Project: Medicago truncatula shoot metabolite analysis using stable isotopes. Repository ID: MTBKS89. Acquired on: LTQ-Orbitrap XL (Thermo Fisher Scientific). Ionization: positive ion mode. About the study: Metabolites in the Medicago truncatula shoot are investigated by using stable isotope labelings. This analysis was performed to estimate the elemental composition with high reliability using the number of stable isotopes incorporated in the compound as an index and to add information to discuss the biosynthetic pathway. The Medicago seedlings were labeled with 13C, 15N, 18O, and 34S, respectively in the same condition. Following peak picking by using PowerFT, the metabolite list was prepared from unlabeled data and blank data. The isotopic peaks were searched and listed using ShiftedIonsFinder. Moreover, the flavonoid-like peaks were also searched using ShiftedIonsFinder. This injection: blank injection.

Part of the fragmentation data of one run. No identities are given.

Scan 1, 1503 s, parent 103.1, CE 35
strong (>30%): 60.0 81.8 90.7
weak (<5%): 99.6

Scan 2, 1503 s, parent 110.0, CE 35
strong (>30%): 89.6 98.4

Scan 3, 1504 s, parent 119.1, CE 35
strong (>30%): 60.0 69.1 91.0 98.5 107.3 110.1 119.1
medium (5-30%): 75.2 78.0 88.0 100.8 108.4 116.0 116.8
weak (<5%): 83.9 87.0 95.1 100.0 104.6 105.6 112.1 114.0

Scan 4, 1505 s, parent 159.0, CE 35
strong (>30%): 96.9
medium (5-30%): 91.0 107.0 113.0 114.9 117.0 118.0 129.0 131.1 138.2 147.2
weak (<5%): 101.0 114.1 141.1 149.6

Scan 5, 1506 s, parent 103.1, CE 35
strong (>30%): 60.0 81.8 90.7
weak (<5%): 59.4

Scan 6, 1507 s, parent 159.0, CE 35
strong (>30%): 96.9 107.0 117.0
medium (5-30%): 91.0 115.0 117.9 128.9 137.4 138.4 146.3
weak (<5%): 112.8 114.0 116.2 140.3 141.1 147.2

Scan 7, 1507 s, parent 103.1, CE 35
strong (>30%): 60.0 81.8 90.7
weak (<5%): 99.5

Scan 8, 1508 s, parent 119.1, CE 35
strong (>30%): 69.0 91.0 98.5 107.2 110.0 118.9
medium (5-30%): 60.0 108.0 110.7
weak (<5%): 61.0 71.0 77.0 78.1 83.1 115.7 116.7

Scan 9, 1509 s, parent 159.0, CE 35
strong (>30%): 97.0 107.0 116.9
medium (5-30%): 115.0 118.0 129.0 137.5 146.4
weak (<5%): 91.0 98.0 100.9 113.1 114.1 115.9 138.7 141.1 147.3 155.3

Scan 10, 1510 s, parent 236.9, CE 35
strong (>30%): 86.0 87.0 196.0 218.4 219.0 236.9
medium (5-30%): 120.0 195.4 213.8 221.2 222.2
weak (<5%): 179.2 180.2 191.2 193.1 194.1 208.2 209.2 216.0

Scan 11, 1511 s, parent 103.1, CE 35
strong (>30%): 59.9 81.8 90.7

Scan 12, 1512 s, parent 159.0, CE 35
strong (>30%): 96.9
medium (5-30%): 90.9 107.0 112.9 115.0 117.0 118.0 128.9 147.2
weak (<5%): 72.0 114.1 131.0 138.0 138.7 141.0 150.0

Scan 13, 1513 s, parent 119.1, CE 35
strong (>30%): 69.0 91.0 98.3 107.3 109.9 118.8
medium (5-30%): 59.9 70.7 71.9 75.0 101.1 102.1 108.0
weak (<5%): 55.1 73.0 85.1 87.0 99.1 100.3 111.3

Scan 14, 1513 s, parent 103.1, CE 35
strong (>30%): 59.9 81.8 90.7
weak (<5%): 91.5 99.7

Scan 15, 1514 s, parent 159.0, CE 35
strong (>30%): 97.0
medium (5-30%): 90.9 107.0 113.0 114.2 115.1 117.0 118.0 129.0 131.0 147.3
weak (<5%): 71.9 101.0 108.0 137.9 138.6 141.0 149.9

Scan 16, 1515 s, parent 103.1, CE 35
strong (>30%): 60.0 81.8 90.7
weak (<5%): 91.4 99.6

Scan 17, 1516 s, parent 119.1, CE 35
strong (>30%): 69.0 91.1 98.4 107.2 110.0 118.9
medium (5-30%): 60.1 97.0 101.0 108.1 116.0
weak (<5%): 63.1 76.9 78.9 87.0 87.9 90.5 92.9 99.4 105.3 110.8

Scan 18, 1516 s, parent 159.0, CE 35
strong (>30%): 96.9 106.9 117.0
medium (5-30%): 91.0 115.0 116.1 137.4 146.3
weak (<5%): 98.0 114.0 117.9 129.0 138.3 141.1 147.3

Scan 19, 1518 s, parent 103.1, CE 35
strong (>30%): 59.9 81.8 90.7
weak (<5%): 91.7

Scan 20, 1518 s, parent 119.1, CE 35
strong (>30%): 69.0 98.4 107.3 109.9
medium (5-30%): 60.0 91.0 97.0 99.0 101.1 110.6 116.0 118.9
weak (<5%): 73.1 75.0 78.1 83.2 86.9 88.0 90.1 92.4 108.0

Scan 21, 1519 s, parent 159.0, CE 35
strong (>30%): 96.9 107.0 116.9
medium (5-30%): 91.0 115.0 137.4 146.4
weak (<5%): 98.0 113.0 114.0 117.9 129.0 131.0 138.3 141.1 147.2

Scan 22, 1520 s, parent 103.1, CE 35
strong (>30%): 60.0 81.8 90.7
weak (<5%): 82.5

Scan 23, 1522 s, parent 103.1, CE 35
strong (>30%): 60.0 81.8 90.7
weak (<5%): 82.7 99.7

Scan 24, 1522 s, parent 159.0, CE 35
strong (>30%): 97.0
medium (5-30%): 91.0 107.1 112.9 114.9 117.0 118.0 128.9 131.1 138.0 146.8
weak (<5%): 72.1 113.9 138.7 141.0 147.5

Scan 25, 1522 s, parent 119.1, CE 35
strong (>30%): 69.0 91.1 98.4 107.3 110.0 118.9
medium (5-30%): 59.9 97.2 116.1
weak (<5%): 77.1 77.9 87.0 96.6 105.7 113.3

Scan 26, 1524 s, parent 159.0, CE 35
strong (>30%): 96.9 107.0 116.9
medium (5-30%): 91.0 114.9 118.0 137.4 146.3
weak (<5%): 113.0 114.0 116.0 128.9 138.3 140.0 141.0 147.2 155.2

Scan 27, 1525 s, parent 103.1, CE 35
strong (>30%): 60.0 81.8 90.7
weak (<5%): 99.2

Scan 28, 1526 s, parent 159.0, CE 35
strong (>30%): 96.9 107.0 117.0
medium (5-30%): 91.0 114.9 118.0 137.6 146.3
weak (<5%): 113.1 114.1 116.1 128.9 131.1 138.6 140.0 141.0 147.4

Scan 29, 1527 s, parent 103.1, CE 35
strong (>30%): 59.9 81.8 90.7
weak (<5%): 91.5

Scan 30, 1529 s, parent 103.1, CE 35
strong (>30%): 81.5 90.4
weak (<5%): 82.1
